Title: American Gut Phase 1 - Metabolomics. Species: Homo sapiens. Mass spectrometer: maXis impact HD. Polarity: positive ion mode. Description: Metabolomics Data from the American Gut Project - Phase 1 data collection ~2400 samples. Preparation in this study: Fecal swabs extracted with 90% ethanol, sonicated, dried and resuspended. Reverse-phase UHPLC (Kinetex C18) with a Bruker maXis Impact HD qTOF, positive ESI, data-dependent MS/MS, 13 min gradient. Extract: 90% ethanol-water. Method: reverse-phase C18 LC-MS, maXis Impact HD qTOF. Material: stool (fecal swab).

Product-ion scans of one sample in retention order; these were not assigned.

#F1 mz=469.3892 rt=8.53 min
m/e                RelativeIntensity
469.385            1000
467.336            110
467.267            36
359.079            22
466.397            21
234.133            21
83.084             20
95.084             19
267.143            18
258.233            16
200.109            15
467.534            15
228.048            15
231.081            14
423.347            14
229.217            13
230.157            13
315.261            13
131.068            11
467.170            11
466.303            11
450.365            10

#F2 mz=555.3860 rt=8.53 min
m/e                RelativeIntensity
555.389            1000
163.151            38
461.373            38
267.177            37
281.316            30
144.103            29
530.345            26
129.067            25
375.288            24
550.996            24
171.099            22
227.178            22
325.255            22
552.540            22
159.120            22
227.200            22
118.056            21
145.081            21
193.197            21
274.930            21
303.232            21
99.076             20

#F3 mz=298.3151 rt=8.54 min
m/e                RelativeIntensity
221.190            1000
141.126            936
201.110            936
151.146            871
283.210            839
184.109            807
192.097            742
199.149            516

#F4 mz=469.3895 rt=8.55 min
m/e                RelativeIntensity
469.386            1000
467.532            56
177.048            53
439.835            52
466.500            50
258.249            47
410.310            47
467.356            46
466.537            43
467.428            35
242.843            33
300.274            33
239.111            32
341.291            30
342.770            30
184.124            29
409.355            29
303.160            26
435.128            26
466.286            26

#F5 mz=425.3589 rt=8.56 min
m/e                RelativeIntensity
425.357            1000
283.170            106
407.272            89
234.001            73
390.937            68
411.259            68
423.344            64
219.174            60
87.043             58
99.118             58
213.001            58
411.389            54
223.118            50
177.106            48
407.305            48
201.162            42
313.288            39
423.248            39
381.991            37
421.947            33

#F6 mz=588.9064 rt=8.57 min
m/e                RelativeIntensity
227.202            1000
586.049            202
310.316            115
228.209            107
558.021            91
475.997            88
233.170            75
133.088            66
175.128            65
585.412            63
365.106            62
199.166            61
255.235            58
586.396            55
283.275            53
117.073            46
215.793            46
290.992            46
585.449            46
117.089            45
421.349            45
204.155            43

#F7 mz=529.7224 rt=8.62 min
m/e                RelativeIntensity
175.136            1000
117.090            536
527.403            248
233.171            198
159.139            172
527.341            160
224.170            154
146.114            129
118.094            125
237.057            125
407.322            119
176.136            103
117.074            97
185.167            91
310.227            91
371.235            91
291.212            88
526.512            88
191.132            85
204.157            85
101.058            81
523.391            81

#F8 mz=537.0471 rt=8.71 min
m/e                RelativeIntensity
282.281            1000
117.092            368
299.308            346
283.284            254
186.127            227
81.031             200
291.217            173
233.178            127
87.041             122
371.106            114
175.130            108
357.239            108
166.128            105
202.179            100
270.232            100
271.292            95
341.934            95
418.271            92
215.142            89
183.143            86
138.066            84
355.072            84

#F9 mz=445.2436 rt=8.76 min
m/e                RelativeIntensity
445.239            1000
443.337            422
443.297            366
359.022            261
139.077            178
77.043             149
223.179            149
280.878            142
111.120            139
339.326            135
418.376            112
177.054            109
77.990             96
117.091            96
125.131            96
297.065            96
163.142            89
230.170            89
184.131            86
399.227            83
430.085            83
313.197            79

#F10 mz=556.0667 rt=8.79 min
m/e                RelativeIntensity
553.406            1000
554.411            383
117.092            181
175.134            135
215.145            110
81.031             82
186.125            61
233.171            57
291.217            48
101.096            38

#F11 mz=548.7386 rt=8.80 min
m/e                RelativeIntensity
117.091            1000
175.133            818
233.177            647
311.293            224
108.087            191
159.136            127
115.074            124
146.108            122
227.205            115
99.081             106
546.472            104
546.559            101
115.060            97
166.131            90
157.122            88
349.255            83
243.945            78
200.120            76
508.542            76
137.105            74
101.095            71
275.204            71

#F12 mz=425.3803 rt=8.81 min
m/e                RelativeIntensity
425.382            1000
189.167            201
87.047             197
231.209            172
137.139            162
271.241            162
415.759            162
207.171            155
95.083             148
188.151            148
163.146            130
423.200            130
95.913             127
287.270            127
107.087            123
81.069             120
135.101            113
161.129            109
149.136            106
195.106            106
233.177            102
339.301            102

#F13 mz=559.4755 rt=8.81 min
m/e                RelativeIntensity
559.468            1000
117.092            574
81.032             495
186.123            371
175.138            305
87.046             298
215.149            249
118.092            193
101.095            164
516.316            157
86.110             144
557.373            144
233.174            141
557.446            141
371.243            138
487.313            138
541.461            138
111.122            131
314.206            131
295.226            125
337.137            125
503.340            121

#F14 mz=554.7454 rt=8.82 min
m/e                RelativeIntensity
117.092            1000
175.136            898
233.170            400
186.121            267
99.079             246
157.126            214
552.532            214
101.096            200
227.198            165
195.150            159
176.141            151
291.214            145
115.079            142
551.630            136
215.145            133
244.169            133
505.342            133
313.197            130
389.248            128
331.205            125
282.194            119
509.418            110

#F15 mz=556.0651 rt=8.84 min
m/e                RelativeIntensity
117.090            1000
175.133            919
186.125            777
233.174            584
244.169            425
81.030             376
166.127            303
115.077            237
215.145            228
291.207            191
157.120            188
227.199            165
175.098            162
367.267            159
99.082             156
349.221            147
186.082            145
87.046             130
331.214            130
290.814            127
259.856            121
292.233            118

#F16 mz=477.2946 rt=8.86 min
m/e                RelativeIntensity
98.984             1000
365.169            197
435.354            108
267.176            107
309.104            101
310.108            86
436.360            73
364.186            45
217.016            43
185.103            40
421.239            40
422.238            40
147.117            39
185.144            39
100.987            38
116.994            37
366.178            37
374.343            35
253.034            33
461.237            33
240.112            31
307.109            30

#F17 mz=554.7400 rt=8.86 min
m/e                RelativeIntensity
117.091            1000
175.133            444
291.217            338
233.175            291
186.123            276
244.165            228
234.178            213
81.032             196
215.144            183
157.103            177
259.848            164
146.108            155
551.640            144
101.096            127
552.492            125
108.087            114
87.042             112
295.280            106
552.357            103
158.126            101
99.078             91
283.183            88

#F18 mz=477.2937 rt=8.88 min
m/e                RelativeIntensity
98.984             1000
435.358            211
267.175            133
309.106            115
365.171            102
475.279            81
116.995            61
419.229            55
208.093            54
421.228            45
307.111            42
310.115            37
311.140            37
119.083            34
170.125            34
221.147            34
439.345            33
475.235            33
81.017             32
435.403            32
162.064            30

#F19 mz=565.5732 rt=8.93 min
m/e                RelativeIntensity
310.314            1000
282.280            965
565.569            875
117.090            317
233.174            259
299.307            220
562.345            216
309.325            194
283.287            145
311.317            141
327.337            141
175.131            138
563.373            129
115.075            127
87.042             117
281.293            80
89.059             73
418.796            73
135.104            71
186.124            69
503.323            67
380.240            65

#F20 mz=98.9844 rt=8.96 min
m/e                RelativeIntensity
98.985             1000
99.053             106
98.066             30

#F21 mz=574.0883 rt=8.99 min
m/e                RelativeIntensity
117.091            1000
233.177            495
175.131            375
572.040            275
177.127            236
81.031             230
146.111            218
186.124            214
571.418            214
215.143            211
505.335            205
291.212            175
331.218            166
227.210            163
234.177            163
307.276            157
115.075            151
262.196            148
255.164            136
137.105            133
204.154            130
231.158            127

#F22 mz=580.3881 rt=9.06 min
m/e                RelativeIntensity
580.391            1000
175.136            310
117.096            271
282.284            248
186.122            245
157.117            229
99.081             187
577.490            184
302.213            181
447.288            181
233.175            177
283.268            177
559.464            171
267.174            161
135.104            158
296.261            155
118.095            152
133.090            152
560.475            148
244.178            139
273.147            139
418.665            139

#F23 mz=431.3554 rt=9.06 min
m/e                RelativeIntensity
98.984             1000
414.300            198
165.090            114
429.293            94
116.995            88
167.072            74
193.091            55
205.125            53
267.169            52
429.366            48
125.129            46
415.296            45
151.082            41
292.192            41
240.246            37
149.094            36
322.260            36
189.090            34
302.184            33
168.081            32
85.066             31

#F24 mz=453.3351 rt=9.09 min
m/e                RelativeIntensity
453.333            1000
187.039            785
98.980             172
188.039            152
417.828            123
437.307            112
285.238            109
225.132            97
451.216            95
363.212            83
81.030             80
420.745            80
171.046            72
109.092            69
89.062             66
127.154            66
149.046            63
307.215            63
435.406            63
449.848            60
283.181            57
185.197            54

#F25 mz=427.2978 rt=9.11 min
m/e                RelativeIntensity
165.091            1000
427.302            954
205.126            225
163.114            222
275.197            175
151.071            148
167.068            137
177.098            134
289.219            134
189.092            129
174.101            121
109.105            101
159.116            101
126.021            99
191.103            99
192.078            90
383.333            88
113.137            85
186.100            82
425.415            79
135.083            74
166.097            74

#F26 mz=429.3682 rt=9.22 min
m/e                RelativeIntensity
427.299            1000
429.369            553
165.091            550
167.072            266
165.058            183
192.108            146
81.069             144
207.105            138
151.075            136
167.056            130
168.080            122
135.084            120
189.076            117
204.116            101
178.142            96
163.074            93
165.168            88
188.097            88
241.160            85
403.363            82
99.001             80
261.184            80

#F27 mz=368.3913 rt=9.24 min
m/e                RelativeIntensity
368.388            1000
349.314            165
349.349            85
353.751            80
93.072             67
107.971            59
355.062            57
366.374            57
287.275            54
350.349            49
352.250            44
277.215            41
350.324            41

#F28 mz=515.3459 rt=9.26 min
m/e                RelativeIntensity
98.984             1000
133.087            754
84.042             481
512.376            403
149.102            390
119.059            364
428.806            364
436.213            351
284.262            338
149.130            325
247.756            325
176.837            312
279.150            312
288.184            286
513.370            286
220.227            273
435.357            273
87.045             260
267.173            260
466.376            260
432.375            247
435.151            247

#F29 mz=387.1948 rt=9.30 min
m/e                RelativeIntensity
387.200            1000
385.257            128
339.346            83
241.060            81
121.102            73
385.340            73
341.183            70
358.165            70
169.035            60
322.321            49
371.229            49
109.056            47
199.146            42
211.126            42

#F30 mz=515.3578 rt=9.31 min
m/e                RelativeIntensity
515.356            1000
84.045             101
512.504            96
324.069            80
251.097            78
99.046             65
513.345            55
95.083             51
79.024             48
177.107            48
305.291            48
116.995            45
470.354            45
143.082            43
209.195            43
312.314            43
98.979             42
157.124            42
137.065            40
308.801            40
427.271            40
513.492            40

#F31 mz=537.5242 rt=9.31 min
m/e                RelativeIntensity
282.279            1000
87.044             213
299.305            201
283.283            124
281.296            120
283.032            92
477.301            88
179.216            86
257.265            72
225.039            68
215.160            64
270.281            56
371.236            54
339.171            52
100.075            50
156.089            50
172.140            50
81.071             46
285.008            46
277.032            44
520.541            44
534.325            44

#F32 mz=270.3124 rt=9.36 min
m/e                RelativeIntensity
270.315            1000
85.101             93
145.068            83

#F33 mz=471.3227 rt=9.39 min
m/e                RelativeIntensity
78.978             1000
307.114            1000
468.541            968
291.218            906
469.498            843
450.385            812
451.366            812
191.132            781
231.144            750
337.251            750
468.443            719
468.305            687
303.125            656
468.340            625
469.351            593
89.061             562
469.443            562
433.373            531
408.376            500

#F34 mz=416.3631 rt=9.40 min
m/e                RelativeIntensity
151.076            1000
416.369            967
414.310            159
191.110            145
119.088            128
152.079            126
107.086            123
122.068            73
401.338            73
215.180            71
306.203            71
123.079            69
292.237            69
135.074            66
178.073            66
296.257            66
177.092            62
137.057            59
115.043            57
201.168            52
243.205            52
386.345            52

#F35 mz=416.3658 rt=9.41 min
m/e                RelativeIntensity
416.364            1000
151.075            857
191.107            240
150.067            151
152.081            150
177.091            70
119.086            51
123.078            49
205.125            40
172.094            40
414.298            36
149.097            34
85.910             31
121.063            30
374.334            28
201.115            27
243.214            27
192.112            26

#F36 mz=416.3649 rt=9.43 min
m/e                RelativeIntensity
416.366            1000
151.076            531
191.106            162
150.068            87
152.080            86
177.089            37
205.123            32
122.073            32
135.080            29
123.082            23
164.081            19
173.099            18
161.095            17
153.088            16

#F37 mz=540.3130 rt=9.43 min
m/e                RelativeIntensity
282.281            1000
537.527            489
299.311            209
281.299            184
540.317            176
283.282            165
235.007            162
538.531            148
257.263            145
300.313            131
481.280            131
203.130            117
285.283            117
426.789            117
110.072            115
371.110            115
519.502            106
538.687            106
177.033            101
301.324            92
441.224            92
225.037            89

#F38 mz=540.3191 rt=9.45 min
m/e                RelativeIntensity
282.282            1000
537.540            583
538.538            489
87.041             317
281.292            241
299.305            194
537.254            179
300.309            176
538.365            157
540.312            125
256.267            116
283.279            113
293.179            113
283.303            107
413.361            107
201.129            97
203.124            94
293.050            94
383.786            94
245.102            91
247.977            88
303.207            88

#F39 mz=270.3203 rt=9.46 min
m/e                RelativeIntensity
230.852            1000
204.937            700
213.124            634

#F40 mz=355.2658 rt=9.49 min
m/e                RelativeIntensity
355.261            1000
145.100            198
210.160            191
159.114            174
79.055             160
310.315            160
105.069            118
107.086            118
195.139            115
143.085            111
197.132            104
135.084            101
115.070            94
235.171            90
338.217            87
131.085            83
209.152            80
309.224            80
337.255            76
201.156            73
264.818            73
335.249            73

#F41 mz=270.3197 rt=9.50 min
m/e                RelativeIntensity
270.318            1000
138.061            92
190.100            92
151.962            64
197.114            64

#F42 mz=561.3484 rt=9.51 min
m/e                RelativeIntensity
559.379            1000
310.311            337
282.282            241
544.502            152
299.302            132
309.321            126
124.085            114
515.301            85
558.424            79
559.557            73
310.667            67
87.045             65
133.088            65
233.168            65
552.134            65
140.049            63
377.260            63
545.506            63
283.278            61
559.507            59
143.171            57
222.896            57

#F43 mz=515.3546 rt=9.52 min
m/e                RelativeIntensity
515.352            1000
84.043             159
513.338            115
98.982             103
512.509            103
181.955            92
157.121            75
356.284            71
284.268            69
238.254            63
90.089             61
470.311            59
85.060             50
287.272            50
513.390            50
258.275            48
116.997            46
303.074            44
256.264            42
435.378            42
512.378            42
466.414            40

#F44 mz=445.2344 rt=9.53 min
m/e                RelativeIntensity
443.338            1000
399.235            203
443.283            136
119.066            132
137.063            102
149.098            98
165.096            98
359.283            98
149.023            91
175.146            88
164.076            85
274.128            85
209.234            81
139.076            78
442.439            75
135.080            68
442.375            68
443.115            68
289.290            61
353.225            54

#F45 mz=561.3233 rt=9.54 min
m/e                RelativeIntensity
561.325            1000
559.380            637
310.311            222
282.290            170
124.087            142
281.298            124
457.281            70
515.324            69
117.093            67
239.124            67
557.048            64
155.145            61
526.485            57
559.498            55
180.116            54
435.361            52
293.682            51
559.460            49
238.857            47
371.243            46
233.176            44
309.318            43

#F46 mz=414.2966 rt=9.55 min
m/e                RelativeIntensity
414.300            1000
119.087            256
212.157            170
213.163            155
321.258            138
163.146            132
201.164            115
107.090            103
238.143            92
93.065             89
217.200            83
104.887            80
243.214            80
121.099            78
135.119            75
175.136            72
207.098            72
215.179            69
322.353            69
341.270            69
250.139            66
412.425            66

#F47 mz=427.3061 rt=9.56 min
m/e                RelativeIntensity
427.307            1000
187.109            157
383.238            150
165.086            121
166.094            121
191.103            93
425.386            90
148.893            88
311.300            85
101.096            80
135.087            80
289.221            77
317.248            77
85.102             72
301.134            67
425.307            67
119.050            64
190.098            64
313.175            62
176.133            59
304.237            57
371.324            57

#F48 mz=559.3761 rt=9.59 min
m/e                RelativeIntensity
559.384            1000
515.327            145
124.088            143
556.384            89
497.283            87
557.474            71
457.277            67
108.087            65
556.449            65
513.353            62
557.436            60
175.135            58
244.162            58
516.326            58
333.275            53
557.371            53
147.120            51
293.203            51
457.336            51
515.373            51
556.895            51
84.043             44

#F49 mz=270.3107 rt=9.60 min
m/e                RelativeIntensity
83.085             1000
156.013            928
113.131            857
158.192            857

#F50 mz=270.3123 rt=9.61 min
m/e                RelativeIntensity
270.316            1000
99.119             82
227.262            57
113.131            55
211.189            55
85.104             50

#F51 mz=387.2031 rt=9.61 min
m/e                RelativeIntensity
387.198            1000
385.255            288
341.196            121
316.320            98
230.196            82
368.306            72
385.292            72
189.115            67
385.354            67
340.379            57
284.148            54
385.161            49
323.039            44
299.061            41
329.283            41
340.079            41

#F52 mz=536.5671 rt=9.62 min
m/e                RelativeIntensity
536.575            1000
282.281            429
299.312            157
284.286            84
121.099            80
361.813            62
534.342            60
357.258            59
250.821            55
263.020            52
198.903            49
347.291            45
145.073            44
221.140            42
281.304            40
310.258            40
533.270            40
256.267            39
274.303            39
445.799            39
205.105            37
469.309            37

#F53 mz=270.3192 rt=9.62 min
m/e                RelativeIntensity
270.318            1000
184.131            70
255.178            67
202.136            64
191.179            52
250.260            50

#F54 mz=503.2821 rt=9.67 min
m/e                RelativeIntensity
503.282            1000
457.279            227
501.382            172
399.239            133
168.073            75
501.315            60
203.183            58
337.131            58
106.047            52
500.459            49
495.814            47
226.215            45
269.173            41
457.225            39

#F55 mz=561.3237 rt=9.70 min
m/e                RelativeIntensity
561.327            1000
559.378            832
310.306            142
282.277            128
546.521            93
515.324            91
125.092            89
559.510            84
166.130            58
559.322            55
516.308            51
559.470            49
147.119            47
246.101            46
558.384            46
139.079            44
167.104            44
558.531            44
124.086            42
139.038            40
557.528            40
558.885            40

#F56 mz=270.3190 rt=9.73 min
m/e                RelativeIntensity
270.315            1000
259.042            41
157.067            37
86.103             36
84.090             33
268.300            32

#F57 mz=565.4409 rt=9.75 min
m/e                RelativeIntensity
565.439            1000
282.279            707
310.310            374
562.332            349
311.314            324
281.297            260
309.333            227
327.338            205
563.376            175
451.200            139
562.386            127
264.295            122
283.275            114
546.517            100
547.595            94
148.125            91
286.134            86
300.290            80
175.140            72
280.261            72
299.279            72
310.280            66

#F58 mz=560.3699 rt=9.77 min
m/e                RelativeIntensity
124.088            1000
486.524            538
140.043            487
557.455            462
338.770            450
558.406            450
199.916            437
430.301            425
323.312            413
111.113            375
255.231            375
507.664            375
146.088            362
77.059             350
272.095            350
557.284            350
282.276            338
305.249            338
558.272            325
558.335            325
190.164            312
175.133            300

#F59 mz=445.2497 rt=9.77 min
m/e                RelativeIntensity
443.332            1000
399.243            359
399.200            200
443.261            193
133.085            136
307.303            119
334.141            115
191.104            112
175.044            108
111.112            95
418.005            91
249.142            88
341.191            88
393.022            88
137.059            71
111.078            68
200.009            68
218.862            64
443.449            61
241.183            58

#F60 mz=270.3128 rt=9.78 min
m/e                RelativeIntensity
270.314            1000
85.098             51
265.046            51
195.158            43

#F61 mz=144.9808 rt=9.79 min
m/e                RelativeIntensity
121.966            1000
144.982            196
131.959            157

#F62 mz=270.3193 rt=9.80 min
m/e                RelativeIntensity
237.183            1000
86.102             667
107.084            667
81.070             445

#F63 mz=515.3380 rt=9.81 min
m/e                RelativeIntensity
513.332            1000
141.165            565
512.519            565
156.098            516
328.202            500
502.498            436
227.030            419
283.263            419
308.810            419
116.992            387
258.251            371
267.176            371
305.137            371
335.298            355
111.081            339
512.490            339
469.329            323
256.269            307
414.245            307
435.366            290
263.234            274
431.357            274
